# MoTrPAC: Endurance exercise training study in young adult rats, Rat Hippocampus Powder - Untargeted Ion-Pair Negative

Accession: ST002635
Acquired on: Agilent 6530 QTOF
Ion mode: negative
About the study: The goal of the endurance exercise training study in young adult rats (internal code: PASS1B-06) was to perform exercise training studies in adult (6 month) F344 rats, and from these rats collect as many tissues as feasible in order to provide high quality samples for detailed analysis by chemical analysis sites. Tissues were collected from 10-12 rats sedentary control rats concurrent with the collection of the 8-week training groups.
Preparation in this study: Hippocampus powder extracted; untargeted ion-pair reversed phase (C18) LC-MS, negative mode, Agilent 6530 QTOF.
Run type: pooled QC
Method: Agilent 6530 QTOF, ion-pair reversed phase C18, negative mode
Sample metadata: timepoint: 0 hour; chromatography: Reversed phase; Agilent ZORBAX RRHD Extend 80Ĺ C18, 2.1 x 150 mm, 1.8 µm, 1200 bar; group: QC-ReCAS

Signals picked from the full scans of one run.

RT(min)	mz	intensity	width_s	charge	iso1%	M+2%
13.72	391.287	4.7e3	6	1	37	-
13.76	537.343	7.2e3	7	1	36	-
13.77	542.334	4.6e5	5	1	31	7
13.77	539.359	3.6e5	5	1	34	7
13.77	61.989	1.7e5	8	-	-	-
13.77	1019.704	2.2e4	5	1	62	25
13.77	146.966	1.2e4	58	-	-	-
13.77	621.362	8.0e3	5	1	32	-
13.77	515.314	7.4e3	6	1	39	40
13.77	838.543	6.3e3	7	1	43	-
13.79	141.017	5.5e3	7	-	-	-
13.79	525.343	5.2e3	5	1	36	-
13.89	407.280	1.2e4	6	1	35	-
13.91	59.014	1.0e4	8	-	-	-
13.91	367.212	8.7e3	5	-	-	-
13.97	411.250	4.0e3	5	-	-	-
14.07	996.740	5.1e3	28	-	-	-
14.07	741.808	4.6e3	58	-	-	-
14.09	1081.717	4.6e3	27	-	-	-
14.11	826.786	4.7e3	69	-	-	-
14.14	911.763	4.3e3	68	-	-	-
14.16	1166.694	4.5e3	26	-	-	-
14.16	656.831	4.1e3	67	-	-	-
14.21	471.263	4.3e3	23	-	-	-
14.24	471.249	3.9e3	17	-	-	-
14.29	470.247	1.3e4	17	-	-	-
14.31	741.788	4.6e3	21	-	-	-
14.32	1166.660	4.0e3	11	-	-	-
14.34	130.940	3.9e3	20	-	-	-
14.37	265.139	1.3e4	6	-	-	-
14.37	529.336	6.8e3	5	1	23	-
14.41	484.262	3.8e3	21	-	-	-
14.42	382.119	1.1e4	9	1	18	-
14.42	467.094	6.8e3	9	-	-	-
14.44	297.144	5.6e4	9	1	22	-
14.44	561.341	1.6e4	9	1	37	-
14.44	637.044	6.2e3	9	-	-	-
14.44	552.069	6.1e3	10	-	-	-
14.44	722.019	5.2e3	13	-	-	-
14.44	806.993	4.6e3	10	1	24	-
14.46	124.980	1.4e4	24	-	-	-
14.46	146.962	9.0e3	24	-	-	-
14.46	979.989	7.6e3	21	-	-	-
14.46	572.294	4.3e3	24	-	-	-
14.46	1061.918	4.2e3	12	-	-	-
14.52	326.184	1.8e4	21	-	-	-
14.52	982.962	1.5e4	21	1	27	-
14.54	808.574	5.8e3	14	1	61	27
14.54	996.712	4.8e3	21	-	-	-
14.54	826.761	4.5e3	20	-	-	-
14.54	656.812	3.9e3	24	-	-	-
14.56	389.298	5.4e3	21	1	33	-
14.62	311.169	1.7e5	8	1	19	-
14.62	575.373	3.7e4	9	1	38	14
14.62	651.078	1.0e4	9	-	-	-
14.62	566.101	1.0e4	9	1	24	13
14.62	393.172	8.4e3	9	1	24	-
14.62	645.327	7.4e3	8	1	53	22
14.62	623.344	7.1e3	8	-	-	-
14.62	821.034	6.8e3	9	-	-	-
14.62	815.282	6.5e3	8	1	47	18
14.62	730.304	5.7e3	8	1	42	19
14.62	906.011	5.5e3	10	1	32	-
14.62	900.259	4.5e3	9	1	44	25
14.62	990.990	4.4e3	10	1	34	-
14.64	130.944	4.2e3	26	-	-	-
14.66	396.146	2.5e4	9	1	21	9
14.66	301.166	1.5e4	5	1	22	-
14.66	361.187	1.4e4	5	1	34	-
14.66	557.428	4.7e3	6	1	40	-
14.67	421.227	1.3e5	4	1	20	8
14.67	481.124	1.2e4	9	1	26	-
14.67	506.204	1.1e4	6	1	27	9
14.67	313.169	9.4e3	9	-	-	-
14.67	685.432	4.4e3	5	-	-	-
14.67	353.201	3.8e3	5	-	-	-
14.69	736.056	7.6e3	9	-	-	-
14.69	734.411	4.5e3	5	1	38	-
14.72	529.288	3.8e3	5	1	19	-
14.74	982.987	2.0e5	5	1	20	4
14.74	980.013	9.1e4	5	1	22	4
14.74	619.288	3.0e4	6	1	35	9
14.74	704.264	6.4e3	6	1	40	-
14.74	327.195	4.5e3	8	-	-	-
14.79	544.275	7.0e3	7	-	-	-
14.79	496.313	4.5e3	37	-	-	-
14.82	580.117	9.2e3	12	-	-	-
14.82	665.094	7.1e3	13	-	-	-
14.82	750.072	6.3e3	11	-	-	-
14.82	557.427	5.6e3	6	-	-	-
14.82	835.048	5.3e3	12	1	35	-
14.82	920.026	4.2e3	12	1	30	22
14.82	651.375	4.2e3	10	-	-	-
14.84	325.184	1.9e5	9	1	29	7
14.84	589.389	3.3e4	10	1	36	10
14.84	410.162	2.5e4	10	1	26	-
14.84	495.140	1.1e4	12	1	25	-
14.84	524.278	8.8e3	6	1	38	-
14.84	407.188	8.0e3	10	1	28	-
14.84	653.302	5.0e3	9	1	41	-
14.84	673.357	4.7e3	7	1	38	-
14.85	293.179	1.1e4	6	1	13	-
14.85	585.256	1.1e4	6	1	37	10
14.85	582.281	6.1e3	5	1	26	-
14.85	670.234	5.4e3	5	1	38	-
14.85	826.471	4.1e3	6	1	60	-
14.85	557.383	3.8e3	5	-	-	-
14.87	500.278	4.9e4	6	1	29	7
14.87	555.304	8.0e3	7	1	40	-
14.87	552.331	6.6e3	7	1	37	-
14.87	507.273	4.3e3	5	-	-	-
14.87	755.210	3.9e3	5	1	30	-
14.89	578.346	2.5e4	6	1	35	-
14.89	844.516	6.7e3	5	1	47	22
14.89	663.324	3.8e3	5	-	-	-
14.90	581.321	3.1e4	6	-	-	-
14.90	666.298	5.0e3	6	1	42	-
14.90	751.276	3.9e3	6	-	-	-
14.94	626.347	1.1e4	6	1	40	-
14.95	629.321	1.5e4	5	1	34	-
14.97	528.276	9.9e3	6	1	30	-
14.97	868.520	4.8e3	12	1	84	-
14.99	605.321	9.8e4	6	1	31	8
14.99	602.347	9.7e4	5	1	32	6
14.99	690.299	1.3e4	6	1	37	12
14.99	684.350	1.0e4	5	1	38	10
14.99	860.254	9.1e3	6	1	32	-
14.99	687.325	8.8e3	6	1	39	-
14.99	571.291	7.6e3	5	-	-	-
14.99	775.276	7.5e3	6	1	38	10
14.99	1148.653	6.6e3	5	1	56	28
14.99	945.230	5.3e3	6	1	34	-
14.99	526.294	5.2e3	5	1	35	-
14.99	275.202	4.0e3	5	-	-	-
14.99	1030.208	3.9e3	6	1	53	-
15.00	718.417	1.9e4	5	1	39	12
15.02	1124.653	9.4e3	4	1	61	19
15.02	655.421	8.1e3	6	1	45	17
15.02	540.330	6.8e3	8	1	22	-
15.02	543.306	5.6e3	7	-	-	-
15.04	578.347	1.4e5	6	1	30	8
15.04	663.324	1.3e4	6	1	37	9
15.04	603.403	1.1e4	8	1	37	-
15.04	476.279	8.8e3	5	1	31	-
15.04	540.333	5.2e3	11	1	29	-
15.04	1097.677	3.9e3	5	1	57	31
15.05	581.321	1.4e5	6	1	30	7
15.05	339.200	6.0e4	7	1	22	7
15.05	666.299	1.8e4	6	1	31	-
15.05	660.349	1.7e4	5	1	29	8
15.05	1100.653	1.4e4	5	1	57	21
15.05	836.254	1.1e4	7	1	44	11
15.05	858.532	9.3e3	5	1	58	24
15.05	751.276	8.1e3	7	1	38	11
15.05	362.237	7.9e3	5	1	18	-
15.05	921.231	7.5e3	7	1	36	-
15.05	424.178	7.1e3	11	1	32	-
15.05	1185.629	6.9e3	5	1	55	21
15.05	745.327	4.2e3	6	1	38	-
15.05	1091.187	3.9e3	7	1	46	-
15.07	1006.208	5.0e3	8	1	34	-
15.09	698.287	9.2e4	6	1	40	9
15.09	695.313	9.1e4	6	1	43	10
15.09	597.306	7.6e3	5	1	27	13
15.14	554.303	4.4e4	6	1	23	-
15.15	557.321	5.1e4	6	1	31	-
15.15	554.347	3.8e4	6	1	34	-
15.15	642.299	8.2e3	6	1	29	-
15.15	727.276	6.3e3	7	-	-	-
15.15	522.285	3.9e3	6	1	47	-
15.17	388.253	6.1e3	6	1	34	-
15.17	509.288	5.0e3	6	-	-	-
15.19	593.305	5.2e3	5	-	-	-
15.24	301.217	4.7e4	5	1	21	4
15.24	386.195	1.7e4	5	1	29	-
15.24	383.221	1.3e4	5	1	29	-
15.24	607.337	8.7e3	6	1	32	-
15.24	255.233	8.6e3	6	1	13	-
15.24	478.294	6.6e3	6	-	-	-
15.24	625.423	6.3e3	4	1	46	-
15.24	604.363	6.2e3	6	1	46	-
15.24	524.318	5.2e3	6	1	41	-
15.24	468.199	4.9e3	5	-	-	-
15.24	527.337	4.4e3	6	-	-	-
15.24	465.224	4.1e3	5	-	-	-
15.25	583.337	1.5e4	6	1	33	-
15.25	544.328	1.3e4	6	1	33	-
15.25	580.362	1.2e4	6	1	40	15
15.25	601.424	7.1e3	4	1	43	-
15.25	687.386	4.2e3	7	1	34	-
15.25	481.331	3.8e3	5	1	39	-
15.27	796.550	8.3e3	5	1	48	-
15.29	277.218	1.5e5	5	1	21	2
15.29	362.195	3.2e4	6	1	18	-
15.29	359.221	2.8e4	6	1	23	-
15.29	452.279	2.7e4	6	1	23	6
15.29	577.424	2.0e4	5	1	39	-
15.29	444.199	1.0e4	6	1	22	-
15.29	441.224	8.8e3	6	1	26	-
15.29	659.427	4.8e3	4	1	34	-
